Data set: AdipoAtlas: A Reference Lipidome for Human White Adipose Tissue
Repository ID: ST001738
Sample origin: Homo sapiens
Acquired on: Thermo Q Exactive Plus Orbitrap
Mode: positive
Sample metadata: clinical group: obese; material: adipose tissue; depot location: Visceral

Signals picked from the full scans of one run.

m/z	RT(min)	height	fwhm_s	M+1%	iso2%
198.185	2.81	1.1e7	109	14	-
144.982	2.99	8.2e6	9	-	-
144.982	3.07	7.9e6	3	-	-
158.027	3.11	6.9e6	9	-	-
144.982	3.12	8.5e6	13	-	-
158.027	3.32	6.8e6	15	8	-
309.206	3.37	9.9e6	11	19	2
294.206	3.47	2.9e7	12	19	1
221.117	3.48	7.1e6	13	14	-
198.185	3.54	1.2e7	61	-	-
158.027	3.58	7.4e6	21	-	-
144.982	3.61	8.7e6	34	-	-
211.109	3.76	6.6e6	11	-	-
267.172	3.77	2.8e7	11	12	1
200.201	3.81	6.8e6	10	13	-
144.982	3.93	8.9e6	11	-	-
149.023	3.95	1.2e7	3	-	-
308.256	3.97	1.4e7	13	19	1
286.274	3.99	2.0e7	13	19	1
158.027	4.04	7.0e6	9	-	-
149.023	4.08	1.1e8	2	-	-
158.027	4.08	7.6e6	5	-	-
149.023	4.15	1.9e8	6	-	-
158.027	4.17	6.8e6	4	-	-
279.159	4.20	2.5e8	12	18	-
149.023	4.20	2.0e8	6	0	-
205.086	4.20	9.1e7	11	14	1
301.141	4.20	4.2e7	12	18	-
317.115	4.20	8.9e6	12	16	7
150.027	4.21	1.8e7	6	5	1
324.217	4.21	7.5e6	12	-	-
150.027	4.23	1.3e7	4	-	-
158.027	4.24	8.1e6	19	-	-
198.185	4.27	1.2e7	6	-	-
100.076	4.27	8.0e6	19	-	-
149.023	4.29	5.1e7	3	-	-
144.982	4.30	8.9e6	19	-	-
198.185	4.40	1.1e7	39	-	-
288.290	4.50	2.3e7	13	18	2
310.272	4.50	1.4e7	13	17	-
144.982	4.70	8.7e6	16	-	-
158.027	4.80	7.9e6	20	-	-
300.290	4.95	5.4e7	13	19	2
322.272	4.95	3.3e7	15	20	2
282.279	4.95	1.4e7	12	18	-
144.982	4.99	8.7e6	8	-	-
144.982	5.05	8.6e6	10	-	-
158.027	5.06	8.4e6	19	-	-
520.340	5.21	1.3e7	13	29	5
198.185	5.21	1.1e7	42	-	-
100.076	5.21	6.6e6	4	-	-
158.027	5.24	7.7e6	5	-	-
144.982	5.36	8.9e6	5	-	-
158.027	5.52	6.9e6	3	-	-
144.982	5.55	9.3e6	9	-	-
158.027	5.58	7.7e6	7	-	-
144.982	5.64	8.7e6	3	-	-
158.027	5.68	8.6e6	11	-	-
496.340	5.83	2.8e7	15	27	4
198.185	5.93	1.1e7	19	-	-
198.185	6.00	1.1e7	18	-	-
144.982	6.00	9.4e6	23	-	-
100.076	6.00	6.4e6	7	-	-
144.982	6.02	8.8e6	5	-	-
144.982	6.08	8.4e6	2	-	-
403.361	6.08	6.6e6	12	23	-
529.399	6.15	7.5e6	12	29	5
104.107	6.17	1.8e7	4	-	-
522.356	6.18	7.5e6	12	26	4
104.107	6.21	2.1e7	3	-	-
198.185	6.26	1.0e7	3	-	-
496.340	6.27	2.8e8	12	26	4
104.107	6.27	2.1e7	2	-	-
518.322	6.28	4.0e7	15	27	4
104.107	6.29	2.1e7	5	-	-
214.090	6.32	1.3e8	253	-	-
158.027	6.32	8.4e6	31	-	-
144.982	6.34	8.8e6	5	-	-
100.076	6.42	6.8e6	37	-	-
104.107	6.43	1.9e7	4	-	-
529.399	6.52	5.0e7	13	29	-
104.107	6.52	2.1e7	7	-	-
551.381	6.52	8.5e6	12	28	5
198.185	6.57	1.1e7	21	-	-
522.356	6.61	3.9e7	15	29	5
544.337	6.61	7.0e6	12	28	5
158.027	6.66	9.0e6	15	-	-
351.250	6.80	2.2e7	10	19	2
158.027	6.82	8.7e6	6	-	-
158.027	6.91	8.5e6	7	-	-
420.332	6.95	1.5e7	9	25	3
144.982	6.97	9.3e6	4	-	-
100.076	7.02	6.4e6	11	-	-
480.345	7.03	8.6e6	17	26	-
158.027	7.06	8.5e6	9	-	-
438.298	7.16	1.5e7	11	23	3
144.982	7.20	9.9e6	4	-	-
198.185	7.27	1.3e7	121	-	-
100.076	7.27	7.7e6	9	-	-
372.311	7.31	1.5e7	9	-	-
377.266	7.33	4.0e7	10	23	-
355.284	7.33	9.1e6	9	23	2
144.982	7.38	9.3e6	5	-	-
158.027	7.41	8.9e6	8	-	-
464.314	7.45	7.8e6	12	24	3
100.076	7.52	6.2e6	11	-	-
158.027	7.56	8.2e6	4	-	-
144.982	7.68	9.9e6	6	-	-
214.090	7.70	1.4e8	18	-	-
158.027	7.70	9.6e6	5	-	-
158.027	7.74	8.4e6	2	-	-
144.982	7.78	9.6e6	5	-	-
158.027	7.79	9.0e6	8	-	-
144.982	7.82	9.7e6	7	-	-
158.027	7.90	9.0e6	3	8	1
256.263	7.98	1.1e7	9	16	-
144.982	7.98	9.3e6	9	-	-
524.371	8.04	1.7e7	12	28	5
144.982	8.19	9.7e6	9	-	-
158.027	8.23	9.3e6	8	-	-
282.279	8.25	1.7e7	9	20	2
100.076	8.34	6.2e6	7	-	-
144.982	8.38	9.9e6	11	-	-
104.107	8.44	8.4e6	3	-	-
104.107	8.49	9.2e6	2	6	-
104.107	8.50	1.0e7	8	-	-
524.371	8.55	1.3e8	13	28	-
546.353	8.55	3.3e7	10	27	4
104.107	8.59	8.9e6	8	-	-
353.266	8.60	3.3e7	9	20	2
482.324	8.66	1.2e7	11	-	-
144.982	8.69	9.8e6	7	-	-
100.076	8.69	6.6e6	11	10	-
104.107	8.75	7.6e6	9	-	-
158.027	8.81	9.5e6	8	-	-
144.982	8.83	9.1e6	3	-	-
379.282	8.84	7.3e7	12	23	2
357.300	8.84	2.3e7	8	23	3
374.326	8.84	2.0e7	8	22	3
144.982	8.99	1.0e7	3	-	-
158.027	9.12	9.7e6	8	-	-
144.982	9.19	1.0e7	3	-	-
214.090	9.25	1.6e8	119	-	-
158.027	9.25	1.0e7	18	7	5
383.371	9.28	4.0e7	4	-	-
405.353	9.32	1.1e7	11	9	3
100.076	9.32	6.5e6	10	-	-
382.368	9.34	1.9e8	9	26	3
404.350	9.35	4.3e7	11	-	-
228.196	9.35	7.2e6	9	14	-
100.076	9.45	6.3e6	4	-	-
144.982	9.47	8.7e6	3	-	-
466.329	9.49	7.4e6	12	-	-
158.027	9.50	1.0e7	6	-	-
144.982	9.51	1.0e7	3	-	-
144.982	9.52	9.8e6	2	-	-
100.076	9.57	6.3e6	12	-	-
144.982	9.58	1.0e7	5	-	-
144.982	9.65	1.0e7	6	-	-
158.027	9.69	9.8e6	11	7	-
144.982	9.71	9.7e6	2	-	-
144.982	9.78	1.0e7	4	-	-
158.027	9.78	9.8e6	6	-	-
144.982	9.82	1.0e7	8	-	-
401.341	9.85	6.4e6	11	29	4
100.076	9.95	6.2e6	3	-	-
158.027	10.05	9.7e6	3	-	-
100.076	10.13	6.8e6	11	-	-
565.404	10.13	6.3e6	9	41	9
444.405	10.14	1.3e8	9	29	4
466.387	10.14	1.2e8	8	29	4
214.090	10.20	1.6e8	66	-	-
158.027	10.20	1.1e7	15	-	-
284.295	10.23	1.0e7	10	18	2
310.310	10.27	2.3e7	10	20	-
149.023	10.30	1.3e7	5	10	1
391.284	10.32	4.6e7	9	25	3
100.076	10.32	6.8e6	6	9	-
198.185	10.33	1.3e7	190	-	-
144.982	10.34	9.4e6	5	-	-
413.266	10.36	6.9e6	8	24	3
100.076	10.37	6.5e6	6	9	-
158.027	10.45	1.0e7	5	-	-
100.076	10.47	7.5e6	7	-	-
158.027	10.53	1.0e7	7	-	-
144.982	10.56	1.1e7	3	-	-
371.316	10.56	1.0e7	11	25	-
144.982	10.58	9.2e6	4	-	-
336.326	10.66	1.6e7	10	25	3
158.027	10.72	1.0e7	3	-	-
158.027	10.77	1.0e7	5	-	-
381.297	10.80	2.3e7	11	22	2
158.027	10.84	1.0e7	3	-	-
100.076	10.87	6.7e6	8	-	-
158.027	10.89	1.0e7	7	7	-
144.982	10.90	1.0e7	4	-	-
144.982	10.92	9.6e6	4	-	-
100.076	11.01	6.5e6	10	-	-
144.982	11.02	1.0e7	7	-	-
158.027	11.03	1.1e7	4	-	-
